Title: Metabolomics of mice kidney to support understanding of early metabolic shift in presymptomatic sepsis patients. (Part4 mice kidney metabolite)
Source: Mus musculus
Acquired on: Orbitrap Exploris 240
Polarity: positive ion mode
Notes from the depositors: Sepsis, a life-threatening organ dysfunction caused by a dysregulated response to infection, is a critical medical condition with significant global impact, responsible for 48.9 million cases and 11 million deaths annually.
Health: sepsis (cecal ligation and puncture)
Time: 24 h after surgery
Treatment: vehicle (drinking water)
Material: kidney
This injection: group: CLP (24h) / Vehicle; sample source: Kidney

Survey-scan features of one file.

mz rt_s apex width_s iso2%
163.060 437 6.5e5 3 -
93.070 437 6.2e5 3 -
181.071 437 6.2e5 3 -
179.961 437 6.0e5 3 -
843.983 437 5.0e5 3 -
378.238 437 4.9e5 3 -
843.733 437 4.5e5 5 -
675.387 437 4.2e5 3 -
225.018 437 4.0e5 3 -
675.186 437 3.9e5 3 -
142.123 437 2.6e5 3 -
168.138 437 2.4e5 3 -
211.094 437 1.5e6 3 -
715.414 437 1.2e6 3 -
225.043 437 7.7e5 3 -
123.117 437 5.9e5 7 -
171.102 437 5.8e5 3 -
203.128 437 5.7e5 3 -
189.112 437 5.4e5 3 -
737.394 437 5.1e5 3 -
202.144 437 4.9e5 3 -
183.102 437 4.2e5 8 -
819.487 437 2.5e5 5 -
776.306 438 8.1e5 5 -
776.095 438 7.5e5 6 -
842.053 438 7.0e5 3 -
776.201 438 6.8e5 3 -
819.378 438 6.6e5 5 -
776.148 438 6.6e5 4 -
776.253 438 6.5e5 5 -
842.252 438 5.9e5 3 -
841.851 438 5.7e5 3 -
842.454 438 5.1e5 3 -
819.323 438 4.8e5 5 -
776.044 438 4.4e5 7 -
867.519 438 3.4e5 5 -
921.546 438 2.9e5 5 -
819.267 439 6.4e5 7 -
776.359 439 6.3e5 5 -
867.459 439 4.5e5 7 -
195.138 439 3.8e5 7 -
737.642 439 3.2e5 3 -
737.492 439 2.9e5 5 -
819.099 439 2.9e5 4 -
101.096 439 1.9e6 3 -
227.125 439 1.8e6 3 -
172.133 439 1.5e6 3 -
185.115 439 9.6e5 3 -
443.323 439 9.0e5 3 -
83.085 439 7.2e5 3 -
819.212 439 5.2e5 5 -
867.399 439 4.0e5 7 -
737.540 439 3.6e5 6 -
737.591 439 2.4e5 6 -
380.252 440 1.7e6 4 -
155.107 440 8.3e5 7 -
195.099 440 5.6e5 3 -
173.117 440 4.2e5 4 -
213.160 440 4.1e5 4 -
776.410 440 3.9e5 5 -
776.519 440 3.0e5 6 -
154.123 440 2.6e5 4 -
213.149 441 2.9e5 27 -
383.264 441 2.6e5 5 -
129.091 441 7.7e5 3 -
198.149 442 1.1e6 3 -
177.127 443 9.2e5 3 -
186.149 443 4.2e5 6 -
207.159 443 1.7e6 3 -
89.071 443 1.5e6 3 -
227.212 443 5.2e5 3 -
341.244 443 5.0e5 3 -
222.146 444 1.9e6 3 -
95.085 444 1.2e6 3 -
183.138 444 1.1e6 3 -
201.149 444 6.7e5 3 -
334.178 444 6.3e5 3 -
165.127 444 5.5e5 3 -
113.096 444 4.5e5 3 -
85.065 444 3.3e5 3 -
243.088 445 1.6e6 3 -
265.070 445 1.2e6 3 -
289.212 445 1.0e6 3 -
225.043 445 7.2e5 3 -
649.427 445 7.0e5 3 -
119.085 445 4.3e5 3 -
187.133 445 4.2e5 4 -
209.115 445 3.2e5 3 -
350.181 446 1.9e6 3 -
355.137 446 1.2e6 3 -
372.286 447 7.9e5 3 -
394.268 448 4.0e5 3 -
81.070 448 3.0e5 9 -
309.227 449 1.9e6 4 -
457.339 449 1.3e6 3 -
331.209 449 2.5e5 3 -
771.239 449 5.1e5 3 -
255.157 449 4.6e5 3 -
642.531 450 6.3e5 3 -
167.107 450 4.3e5 15 -
771.437 450 2.7e5 3 -
703.384 451 1.7e6 3 -
293.196 452 5.3e5 4 -
212.165 453 1.4e6 5 -
236.072 454 1.5e6 3 -
158.027 455 1.5e6 4 -
109.065 455 6.2e5 3 -
197.151 455 6.0e5 3 -
123.080 455 2.6e5 26 -
268.188 455 1.2e6 3 -
236.162 455 6.3e5 3 -
151.112 455 4.3e5 4 -
179.143 455 2.8e5 7 -
215.164 455 2.8e5 5 -
347.170 456 1.2e6 3 -
732.462 456 8.0e5 3 -
879.155 456 5.2e5 3 -
227.127 456 2.4e5 7 -
798.866 457 1.9e6 3 -
798.957 457 1.8e6 3 -
798.775 457 1.4e6 3 -
878.752 457 1.3e6 3 -
799.142 457 1.3e6 3 -
878.653 457 1.2e6 3 -
798.683 457 1.2e6 2 -
878.852 457 1.1e6 3 -
878.551 457 9.6e5 3 -
207.138 457 8.6e5 3 -
878.452 457 7.9e5 3 -
799.231 457 7.0e5 3 -
203.128 457 1.3e6 3 -
216.196 457 9.7e5 2 -
439.278 457 6.8e5 3 -
225.110 457 6.5e5 3 -
238.178 457 5.4e5 3 -
181.122 458 9.9e5 3 -
483.304 458 9.5e5 3 -
461.291 458 7.7e5 3 -
803.766 458 2.4e5 5 -
527.331 459 9.2e5 3 -
505.317 459 8.7e5 3 -
683.379 459 1.3e6 3 -
381.254 459 1.1e6 3 -
570.423 459 9.9e5 3 -
819.854 459 9.0e5 3 -
820.252 459 7.9e5 3 -
820.453 459 7.9e5 3 -
549.344 459 7.1e5 3 -
571.357 459 6.0e5 3 -
205.143 460 1.2e6 3 -
820.051 460 1.1e6 4 -
241.141 460 7.6e5 3 -
223.133 460 7.6e5 3 -
186.149 460 6.5e5 3 -
683.212 460 5.9e5 3 -
187.133 460 4.0e5 3 -
205.122 460 4.0e5 3 -
209.115 460 3.3e5 3 -
137.096 460 2.9e5 3 -
271.190 460 2.5e5 5 -
381.298 460 2.4e5 9 -
257.222 461 1.2e6 3 -
337.116 461 7.1e5 3 -
315.134 461 7.1e5 3 -
201.149 461 3.5e5 8 -
536.406 461 2.9e5 3 -
311.183 461 2.5e5 5 -
384.296 461 1.3e6 4 -
367.269 461 1.2e6 4 -
163.075 461 1.0e6 3 -
239.128 461 4.0e5 3 -
259.238 463 1.7e6 3 -
236.907 463 3.1e5 87 -
217.122 463 1.7e6 3 -
200.164 463 4.2e5 3 -
251.128 463 3.8e5 3 -
235.169 463 3.7e5 4 -
259.190 463 2.6e5 3 -
682.291 463 2.5e5 6 -
299.062 464 1.3e6 3 -
339.054 464 7.7e5 3 -
233.117 464 4.2e5 3 -
495.224 465 1.2e6 3 -
378.212 465 1.2e6 3 -
810.691 465 1.5e6 3 -
304.175 465 1.1e6 3 -
113.060 465 1.1e6 3 -
810.962 465 6.6e5 3 -
810.326 465 5.9e5 3 -
891.958 465 5.7e5 3 -
210.185 465 4.0e5 3 -
199.180 465 4.0e5 7 -
151.148 465 3.8e5 3 -
115.075 465 3.0e5 7 -
810.599 466 1.9e6 3 -
202.078 466 1.7e6 9 -
243.195 466 1.7e6 3 -
298.178 466 1.6e6 3 -
149.023 466 1.5e6 4 -
891.458 466 1.5e6 3 -
891.657 466 1.4e6 3 -
810.416 466 1.4e6 3 -
891.558 466 1.4e6 4 -
177.055 466 1.2e6 3 -
242.212 466 1.1e6 3 -
810.780 466 1.0e6 5 -
891.356 466 9.9e5 3 -
891.759 466 9.4e5 4 -
249.149 466 8.4e5 6 -
95.085 466 8.2e5 5 -
810.872 466 7.6e5 4 -
227.212 466 7.5e5 3 -
235.133 466 7.2e5 7 -
203.086 466 4.7e5 5 -
246.222 466 4.6e5 3 -
97.101 466 4.1e5 4 -
226.952 466 2.6e5 87 -
109.101 467 1.7e6 3 -
658.287 467 3.8e5 3 -
241.177 467 8.5e5 3 -
255.159 467 5.1e5 2 -
127.112 467 4.6e5 3 -
309.182 467 3.1e5 3 -
617.356 468 4.2e5 5 -
217.143 469 2.9e5 5 -
175.112 469 7.6e5 3 -
346.223 469 7.2e5 3 -
191.164 469 7.2e5 3 -
219.138 469 3.2e5 4 -
448.218 470 1.7e6 3 -
225.043 470 1.2e6 3 -
237.079 470 7.8e5 3 -
264.055 470 7.7e5 3 -
265.053 470 5.6e5 3 -
207.032 470 4.7e5 3 -
183.138 470 3.4e5 6 -
382.837 470 2.5e5 60 -
170.154 471 8.0e5 3 -
237.157 471 7.8e5 3 -
241.141 471 5.2e5 3 -
240.196 471 4.4e5 3 -
215.164 471 4.0e5 5 -
201.148 471 3.0e5 3 -
265.104 471 1.1e6 3 -
308.170 471 6.1e5 4 -
237.147 471 4.6e5 7 -
137.132 471 3.8e5 3 -
185.154 471 2.9e5 5 -
100.076 471 2.8e5 8 -
442.338 472 6.4e5 5 -
317.244 472 6.3e5 3 -
81.070 472 4.8e5 4 -
102.091 472 2.8e5 5 -
174.992 473 1.8e6 3 -
534.255 473 1.3e6 2 -
348.990 473 7.8e5 3 -
350.987 473 7.5e5 3 -
254.994 473 5.8e5 3 -
98.984 473 5.1e5 3 -
176.989 473 4.8e5 3 -
304.894 473 4.7e5 86 -
392.228 474 5.5e5 3 -
244.206 474 4.4e5 3 -
308.186 475 3.8e5 3 -
202.180 476 7.5e5 3 -
266.139 476 7.0e5 3 -
90.977 476 4.6e5 84 -
197.154 476 3.3e5 20 -
210.185 476 2.4e5 3 -
242.212 477 4.2e5 3 -
620.292 477 9.1e5 3 -
396.275 478 3.3e5 3 -
139.148 478 1.4e6 3 -
225.149 478 1.4e6 3 -
81.070 478 1.3e6 3 -
97.101 478 5.6e5 3 -
179.107 478 4.2e5 3 -
277.178 478 3.8e5 5 -
255.136 478 3.6e5 3 -
217.143 478 2.5e5 8 -
177.127 479 8.1e5 3 -
309.204 479 6.9e5 4 -
135.080 479 4.8e5 3 -
427.317 479 3.1e5 3 -
187.148 479 3.0e5 3 -
223.169 480 2.9e5 24 -
205.159 480 2.9e5 5 -
209.154 480 1.2e6 3 -
171.138 480 5.4e5 16 -
213.149 480 2.8e5 7 -
307.188 480 2.6e5 5 -
371.241 481 1.3e6 61 -
225.196 481 1.2e6 3 -
228.269 481 7.6e5 4 -
534.291 481 2.7e5 3 -
285.206 481 2.6e5 5 -
339.214 481 2.5e5 4 -
376.298 482 7.1e5 19 -
318.281 482 5.2e5 3 -
295.190 482 4.4e5 3 -
490.265 482 3.6e5 3 -
446.239 482 3.4e5 3 -
355.246 482 3.2e5 3 -
369.384 482 2.7e5 19 -
297.242 482 2.6e5 4 -
267.195 482 2.6e5 20 -
198.185 482 6.1e5 3 -
299.062 482 3.9e5 7 -
287.233 482 2.4e5 3 -
288.290 484 9.8e5 7 -
384.275 484 3.4e5 6 -
340.348 484 3.0e5 18 -
210.185 484 2.7e5 3 -
227.201 484 7.4e5 3 -
297.204 484 6.3e5 61 -
437.193 484 5.9e5 3 -
446.254 484 5.4e5 3 -
119.085 484 5.4e5 3 -
319.175 484 4.1e5 3 -
249.206 485 1.6e6 4 -
302.269 485 1.5e6 3 -
173.153 485 3.5e5 4 -
184.170 485 3.4e5 3 -
271.188 485 3.1e5 5 -
251.173 485 2.7e5 3 -
381.298 486 1.1e6 13 -
219.138 486 1.0e6 4 -
359.316 486 4.7e5 14 -
620.363 486 4.0e5 3 -
254.211 486 3.8e5 3 -
616.177 486 3.1e5 3 -
272.222 486 2.7e5 3 -
341.305 486 2.7e5 12 -
225.091 486 2.7e5 3 -
230.248 487 7.6e5 3 -
217.122 487 6.1e5 3 -
214.253 487 4.9e5 4 -
283.188 487 3.2e5 3 -
331.217 488 3.4e5 3 -
171.102 488 1.9e6 3 -
129.055 488 7.5e5 3 -
189.112 488 7.3e5 3 -
430.347 488 6.3e5 3 -
706.328 488 5.6e5 3 -
253.180 488 4.8e5 5 -
143.070 488 4.1e5 3 -
177.127 488 3.9e5 4 -
377.301 488 3.4e5 9 -
200.237 488 3.1e5 3 -
111.044 488 3.0e5 3 -
209.154 489 1.5e6 4 -
249.146 489 9.2e5 3 -
135.117 489 4.2e5 4 -
294.206 489 3.8e5 5 -
219.174 489 2.9e5 9 -
153.127 489 2.8e5 4 -
253.141 489 2.7e5 4 -
221.117 490 1.4e6 3 -
290.269 490 1.2e6 3 -
135.080 490 1.1e6 3 -
278.209 490 1.1e6 4 -
277.180 490 1.0e6 3 -
310.235 490 9.3e5 3 -
149.096 490 5.8e5 3 -
201.127 490 5.2e5 3 -
149.060 490 2.5e5 3 -
237.185 490 2.4e5 16 -
387.193 490 3.3e5 3 -
347.125 493 1.4e6 4 -
311.128 493 4.8e5 3 -
223.075 493 3.0e5 3 -
451.353 493 2.7e5 3 -
356.186 493 2.6e5 5 -
230.248 494 4.8e5 3 -
177.055 494 7.0e5 3 -
129.127 494 3.6e5 3 -
645.902 495 7.7e5 3 -
667.916 495 4.9e5 3 -
163.039 495 4.6e5 5 -
203.143 495 4.4e5 4 -
251.127 495 4.2e5 4 -
239.162 496 1.1e6 5 -
111.117 496 1.0e6 5 -
304.300 496 7.6e5 3 -
263.082 496 4.8e5 4 -
580.365 496 3.9e5 3 -
251.200 496 2.4e5 59 -
535.837 496 1.0e6 4 -
229.143 496 7.9e5 3 -
99.008 496 3.7e5 3 -
491.309 497 1.6e6 3 -
315.093 497 1.4e6 3 -
337.075 497 1.4e6 3 -
469.296 497 1.3e6 3 -
224.062 497 9.4e5 3 -
299.062 497 9.1e5 3 -
332.120 497 8.8e5 3 -
298.082 497 7.9e5 3 -
225.060 497 7.2e5 3 -
447.283 497 6.8e5 3 -
